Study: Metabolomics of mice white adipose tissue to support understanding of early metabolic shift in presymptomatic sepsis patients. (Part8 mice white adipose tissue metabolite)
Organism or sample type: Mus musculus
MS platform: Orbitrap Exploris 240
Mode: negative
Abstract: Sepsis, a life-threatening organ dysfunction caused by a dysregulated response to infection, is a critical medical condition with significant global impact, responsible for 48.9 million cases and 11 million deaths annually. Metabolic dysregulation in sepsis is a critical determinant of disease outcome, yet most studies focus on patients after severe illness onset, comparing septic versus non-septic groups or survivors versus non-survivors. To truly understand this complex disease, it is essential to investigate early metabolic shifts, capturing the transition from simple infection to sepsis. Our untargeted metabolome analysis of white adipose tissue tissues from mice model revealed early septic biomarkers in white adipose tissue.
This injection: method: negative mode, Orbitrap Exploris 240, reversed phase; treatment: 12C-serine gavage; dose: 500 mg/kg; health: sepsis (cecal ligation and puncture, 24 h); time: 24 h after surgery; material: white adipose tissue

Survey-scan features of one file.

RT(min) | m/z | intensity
5.54 | 341.042 | 3.6e4
5.55 | 349.868 | 1.1e5
5.55 | 332.964 | 8.1e4
5.55 | 434.980 | 7.8e4
5.55 | 334.960 | 7.3e4
5.55 | 375.977 | 6.0e4
5.55 | 319.994 | 5.8e4
5.55 | 531.970 | 5.6e4
5.55 | 386.005 | 5.5e4
5.55 | 453.954 | 4.9e4
5.55 | 626.149 | 4.3e4
5.55 | 609.913 | 3.7e4
5.55 | 580.910 | 2.8e4
5.56 | 256.955 | 1.4e5
5.56 | 339.838 | 8.5e4
5.56 | 133.906 | 6.8e4
5.56 | 210.950 | 4.5e4
5.56 | 130.875 | 3.9e4
5.56 | 341.835 | 3.3e4
5.56 | 124.886 | 2.7e4
5.56 | 190.888 | 2.6e4
5.58 | 308.994 | 1.4e5
5.58 | 168.836 | 1.1e5
5.58 | 134.988 | 9.1e4
5.58 | 164.072 | 6.2e4
5.58 | 310.003 | 6.1e4
5.58 | 134.875 | 4.8e4
5.58 | 365.948 | 2.6e4
5.60 | 179.981 | 3.3e4
5.61 | 187.873 | 1.3e5
5.61 | 199.899 | 9.9e4
5.61 | 119.908 | 9.0e4
5.61 | 163.941 | 8.0e4
5.61 | 153.913 | 7.5e4
5.61 | 265.890 | 5.7e4
5.61 | 145.881 | 4.9e4
5.61 | 275.919 | 4.6e4
5.61 | 115.921 | 4.3e4
5.61 | 216.870 | 3.4e4
5.61 | 232.859 | 3.3e4
5.62 | 179.936 | 5.4e4
5.66 | 246.965 | 4.0e4
5.67 | 185.884 | 4.7e4
5.67 | 259.816 | 3.3e4
5.68 | 317.973 | 3.5e4
5.69 | 257.819 | 8.3e4
5.69 | 247.885 | 2.9e4
5.70 | 197.808 | 1.1e5
5.70 | 267.848 | 5.7e4
5.70 | 179.842 | 2.6e4
5.72 | 255.822 | 8.5e4
5.72 | 265.851 | 7.8e4
5.75 | 231.871 | 1.2e5
5.75 | 496.790 | 4.8e4
5.75 | 171.879 | 4.5e4
5.76 | 556.720 | 4.7e4
5.76 | 455.787 | 2.8e4
5.76 | 155.909 | 2.8e4
5.77 | 498.785 | 4.4e4
5.77 | 169.907 | 3.7e4
5.77 | 219.951 | 3.6e4
5.77 | 220.909 | 3.3e4
5.77 | 500.784 | 3.1e4
5.77 | 209.923 | 2.8e4
5.77 | 128.871 | 2.7e4
5.79 | 656.715 | 1.1e5
5.79 | 494.790 | 9.4e4
5.79 | 465.787 | 8.9e4
5.79 | 309.856 | 4.0e4
5.79 | 421.796 | 2.8e4
5.80 | 511.793 | 1.3e5
5.80 | 308.988 | 7.8e4
5.80 | 342.968 | 6.7e4
5.80 | 98.907 | 5.2e4
5.80 | 611.717 | 4.9e4
5.80 | 654.721 | 2.7e4
5.81 | 554.720 | 7.5e4
5.81 | 263.866 | 3.6e4
5.82 | 382.101 | 4.2e4
5.82 | 230.997 | 4.2e4
5.82 | 455.758 | 2.8e4
5.83 | 189.870 | 8.9e4
5.83 | 122.894 | 6.7e4
5.83 | 143.884 | 5.8e4
5.83 | 195.913 | 3.0e4
5.86 | 223.902 | 1.1e5
5.86 | 106.944 | 2.7e4
5.86 | 237.931 | 2.7e4
5.86 | 163.897 | 2.6e4
5.87 | 453.787 | 7.3e4
5.88 | 218.868 | 2.8e4
5.92 | 299.825 | 3.6e4
5.93 | 599.717 | 3.0e4
5.96 | 93.035 | 6.7e4
5.96 | 257.969 | 3.9e4
5.96 | 211.831 | 2.6e4
5.97 | 275.880 | 6.8e4
6.00 | 207.976 | 5.2e4
6.00 | 408.789 | 3.4e4
6.00 | 495.791 | 2.9e4
6.01 | 679.705 | 2.6e4
6.02 | 308.864 | 7.6e4
6.02 | 298.835 | 5.0e4
6.04 | 474.781 | 2.7e4
6.05 | 252.830 | 3.7e4
6.06 | 285.853 | 5.3e4
6.08 | 181.907 | 2.6e4
6.10 | 171.012 | 1.1e5
6.11 | 146.935 | 3.5e4
6.12 | 186.853 | 3.1e4
6.13 | 252.881 | 2.9e4
6.13 | 277.877 | 2.8e4
6.13 | 166.833 | 2.8e4
6.15 | 223.840 | 4.0e4
6.16 | 321.872 | 3.6e4
6.16 | 451.791 | 2.9e4
6.16 | 308.770 | 2.7e4
6.17 | 143.865 | 4.4e4
6.17 | 145.051 | 3.6e4
6.17 | 227.879 | 2.9e4
6.19 | 240.855 | 8.2e4
6.19 | 136.872 | 4.6e4
6.20 | 117.056 | 1.1e5
6.20 | 238.858 | 1.1e5
6.20 | 141.868 | 6.4e4
6.20 | 174.829 | 4.6e4
6.20 | 187.842 | 4.0e4
6.20 | 243.033 | 3.4e4
6.20 | 178.865 | 2.9e4
6.21 | 214.880 | 4.3e4
6.22 | 129.056 | 5.2e4
6.22 | 340.836 | 3.9e4
6.22 | 322.879 | 2.9e4
6.24 | 158.847 | 3.8e4
6.25 | 212.882 | 4.7e4
6.25 | 265.877 | 4.0e4
6.26 | 224.909 | 3.4e4
6.27 | 195.811 | 1.1e5
6.27 | 283.856 | 9.5e4
6.27 | 99.926 | 4.2e4
6.27 | 130.936 | 3.9e4
6.27 | 146.935 | 3.4e4
6.30 | 165.844 | 8.1e4
6.31 | 123.878 | 1.1e5
6.31 | 230.843 | 1.0e5
6.31 | 301.914 | 8.4e4
6.31 | 311.943 | 5.7e4
6.31 | 291.885 | 4.3e4
6.31 | 173.876 | 3.7e4
6.32 | 271.835 | 3.2e4
6.32 | 218.817 | 2.8e4
6.33 | 229.156 | 5.5e4
6.33 | 274.960 | 3.2e4
6.36 | 165.019 | 5.8e4
6.38 | 316.801 | 1.1e5
6.38 | 318.798 | 7.1e4
6.38 | 121.029 | 3.5e4
6.39 | 102.934 | 5.4e4
6.40 | 230.874 | 2.7e4
6.41 | 213.873 | 1.1e5
6.41 | 216.871 | 4.0e4
6.41 | 295.882 | 3.8e4
6.41 | 210.879 | 3.2e4
6.43 | 195.855 | 3.2e4
6.46 | 191.843 | 4.0e4
6.48 | 213.964 | 9.3e4
6.48 | 305.952 | 3.0e4
6.49 | 269.975 | 7.8e4
6.50 | 172.830 | 1.0e5
6.50 | 199.887 | 5.3e4
6.52 | 271.166 | 6.3e4
6.52 | 179.903 | 3.1e4
6.52 | 168.875 | 2.9e4
6.53 | 257.049 | 5.5e4
6.53 | 262.858 | 3.6e4
6.53 | 203.844 | 3.3e4
6.54 | 205.883 | 3.5e4
6.55 | 137.024 | 4.8e4
6.59 | 210.885 | 5.7e4
6.59 | 525.808 | 3.0e4
6.61 | 293.885 | 1.1e5
6.61 | 303.913 | 1.0e5
6.61 | 142.914 | 9.3e4
6.61 | 159.897 | 9.3e4
6.61 | 252.916 | 9.1e4
6.61 | 242.887 | 8.0e4
6.61 | 185.875 | 7.5e4
6.61 | 163.897 | 7.4e4
6.61 | 150.876 | 7.3e4
6.61 | 134.895 | 7.0e4
6.61 | 226.900 | 6.2e4
6.61 | 199.805 | 5.8e4
6.61 | 121.905 | 5.2e4
6.61 | 99.926 | 5.2e4
6.61 | 191.860 | 4.9e4
6.61 | 195.904 | 3.9e4
6.61 | 93.909 | 3.7e4
6.61 | 228.908 | 3.2e4
6.61 | 220.814 | 3.1e4
6.61 | 303.926 | 3.0e4
6.61 | 269.838 | 3.0e4
6.61 | 293.897 | 2.7e4
6.62 | 91.912 | 8.3e4
6.62 | 218.868 | 3.1e4
6.63 | 302.874 | 2.7e4
6.63 | 195.837 | 2.6e4
6.64 | 192.067 | 4.9e4
6.66 | 112.987 | 2.8e4
6.67 | 159.869 | 6.2e4
6.67 | 159.066 | 5.0e4
6.67 | 624.707 | 3.0e4
6.68 | 306.773 | 3.0e4
6.68 | 176.906 | 2.9e4
6.69 | 220.896 | 6.2e4
6.69 | 174.865 | 5.6e4
6.69 | 394.817 | 3.6e4
6.70 | 297.827 | 8.4e4
6.70 | 224.909 | 4.0e4
6.70 | 180.879 | 3.1e4
6.71 | 242.852 | 6.0e4
6.71 | 270.971 | 5.7e4
6.71 | 206.855 | 4.9e4
6.71 | 193.839 | 4.9e4
6.71 | 191.855 | 3.0e4
6.72 | 210.867 | 7.3e4
6.72 | 178.880 | 6.9e4
6.72 | 212.864 | 3.2e4
6.73 | 154.974 | 4.0e4
6.73 | 180.862 | 2.9e4
6.73 | 519.779 | 2.8e4
6.74 | 159.878 | 3.0e4
6.74 | 505.801 | 2.9e4
6.75 | 121.029 | 1.1e5
6.75 | 193.857 | 5.3e4
6.77 | 214.867 | 7.2e4
6.77 | 207.012 | 5.5e4
6.77 | 157.863 | 4.3e4
6.77 | 121.905 | 3.3e4
6.77 | 271.874 | 3.1e4
6.78 | 279.905 | 1.2e5
6.78 | 394.904 | 2.6e4
6.80 | 168.989 | 6.5e4
6.80 | 250.884 | 5.6e4
6.81 | 92.920 | 7.6e4
6.81 | 929.134 | 4.0e4
6.81 | 273.881 | 2.8e4
6.83 | 240.872 | 7.8e4
6.83 | 466.796 | 3.5e4
6.83 | 222.985 | 3.0e4
6.83 | 227.902 | 2.9e4
6.85 | 339.807 | 5.8e4
6.85 | 331.036 | 5.6e4
6.85 | 377.041 | 4.9e4
6.85 | 184.856 | 4.7e4
6.86 | 236.979 | 1.0e5
6.86 | 269.877 | 4.0e4
6.86 | 280.952 | 2.8e4
6.87 | 466.748 | 3.1e4
6.87 | 134.914 | 2.8e4
6.87 | 291.885 | 2.8e4
6.88 | 275.906 | 5.5e4
6.88 | 261.864 | 3.9e4
6.88 | 408.789 | 2.6e4
6.90 | 136.984 | 3.8e4
6.90 | 265.965 | 3.3e4
6.90 | 667.704 | 2.7e4
6.91 | 289.141 | 1.2e5
6.91 | 243.135 | 6.8e4
6.91 | 357.128 | 6.6e4
6.91 | 203.074 | 2.8e4
6.92 | 176.979 | 3.6e4
6.92 | 212.922 | 2.6e4
6.93 | 235.858 | 1.1e5
6.93 | 281.902 | 3.4e4
6.95 | 281.863 | 2.8e4
6.95 | 267.935 | 2.7e4
6.96 | 155.897 | 6.3e4
6.96 | 205.014 | 4.0e4
6.96 | 480.794 | 2.8e4
6.97 | 384.175 | 4.9e4
6.97 | 679.704 | 2.8e4
6.99 | 222.985 | 2.6e4
7.00 | 280.952 | 8.9e4
7.00 | 171.066 | 6.7e4
7.01 | 223.901 | 7.1e4
7.01 | 199.043 | 6.8e4
7.01 | 216.864 | 4.7e4
7.02 | 279.866 | 3.6e4
7.02 | 261.900 | 3.1e4
7.02 | 606.735 | 3.0e4
7.04 | 180.989 | 1.2e5
7.04 | 289.895 | 4.3e4
7.05 | 243.124 | 4.0e4
7.05 | 269.838 | 3.4e4
7.06 | 289.934 | 9.6e4
7.06 | 102.934 | 7.0e4
7.06 | 324.007 | 5.0e4
7.06 | 334.036 | 4.5e4
7.06 | 190.888 | 3.0e4
7.07 | 158.908 | 8.5e4
7.07 | 347.841 | 2.8e4
7.08 | 182.989 | 9.3e4
7.08 | 514.325 | 4.6e4
7.08 | 247.902 | 3.3e4
7.09 | 285.080 | 7.0e4
7.09 | 219.951 | 5.1e4
7.09 | 204.897 | 4.7e4
7.09 | 257.906 | 3.4e4
7.10 | 394.903 | 4.2e4
7.10 | 203.087 | 3.8e4
7.10 | 608.735 | 3.4e4
7.10 | 256.867 | 3.4e4
7.11 | 261.134 | 1.2e5
7.11 | 227.093 | 6.8e4
7.11 | 209.923 | 3.7e4
7.11 | 170.910 | 2.7e4
7.12 | 128.871 | 2.8e4
7.14 | 226.892 | 7.0e4
7.14 | 146.935 | 3.5e4
7.14 | 439.837 | 2.8e4
7.15 | 161.894 | 4.3e4
7.15 | 204.018 | 3.6e4
7.16 | 245.887 | 8.4e4
7.16 | 151.884 | 7.8e4
7.16 | 213.015 | 3.1e4
7.16 | 472.761 | 2.7e4
7.17 | 174.908 | 3.1e4
7.19 | 271.893 | 6.4e4
7.19 | 195.103 | 4.4e4
7.19 | 176.909 | 3.4e4
7.19 | 180.905 | 3.2e4
7.20 | 101.981 | 5.7e4
7.20 | 152.978 | 4.7e4
7.20 | 172.894 | 3.5e4
7.20 | 130.984 | 2.9e4
7.20 | 410.812 | 2.7e4
7.21 | 266.896 | 2.8e4
7.22 | 102.957 | 4.2e4
7.22 | 330.827 | 3.1e4
7.22 | 606.735 | 2.9e4
7.22 | 302.822 | 2.6e4
7.22 | 87.009 | 2.6e4
7.23 | 318.872 | 2.7e4
7.25 | 167.108 | 6.3e4
7.25 | 230.986 | 5.9e4
7.25 | 294.982 | 3.9e4
7.25 | 488.778 | 2.8e4
7.25 | 375.166 | 2.6e4
7.26 | 121.029 | 3.3e4
7.27 | 249.032 | 9.5e4
7.27 | 243.124 | 5.9e4
7.27 | 305.012 | 3.4e4
7.28 | 301.932 | 7.5e4
7.28 | 322.941 | 2.8e4
7.28 | 199.098 | 2.7e4
7.29 | 332.020 | 1.0e5
7.29 | 287.022 | 7.9e4
7.29 | 209.080 | 6.9e4
7.29 | 321.991 | 6.6e4
7.29 | 299.096 | 6.0e4
7.29 | 241.039 | 5.9e4
7.29 | 102.934 | 5.4e4
7.29 | 344.979 | 4.1e4
7.29 | 205.035 | 3.3e4
7.30 | 339.956 | 6.7e4
7.30 | 255.124 | 3.1e4
7.31 | 299.026 | 9.2e4
7.32 | 255.070 | 6.4e4
7.32 | 358.036 | 2.9e4
7.33 | 338.023 | 1.3e5
7.33 | 362.031 | 5.6e4
7.33 | 340.019 | 3.5e4
7.35 | 225.113 | 2.8e4
7.36 | 303.145 | 6.1e4
7.36 | 145.087 | 4.8e4
7.39 | 357.197 | 1.1e5
7.39 | 371.255 | 4.4e4
7.39 | 389.181 | 2.7e4
7.40 | 255.062 | 8.8e4
7.40 | 102.933 | 7.1e4
7.41 | 385.961 | 1.0e5
7.41 | 223.028 | 8.0e4
7.41 | 375.932 | 4.7e4
7.41 | 190.888 | 2.8e4
7.43 | 219.951 | 3.9e4
7.43 | 414.851 | 3.0e4
7.45 | 210.077 | 5.6e4
7.46 | 102.934 | 5.5e4
7.46 | 616.769 | 2.7e4
7.46 | 496.790 | 2.6e4
7.46 | 532.789 | 2.6e4
7.47 | 415.954 | 5.4e4
7.47 | 392.894 | 2.9e4
7.48 | 152.035 | 4.2e4
7.49 | 257.913 | 2.9e4
7.50 | 88.933 | 2.8e4
7.50 | 189.940 | 2.7e4
7.51 | 284.878 | 3.1e4
7.53 | 690.694 | 3.8e4
7.53 | 593.796 | 2.6e4
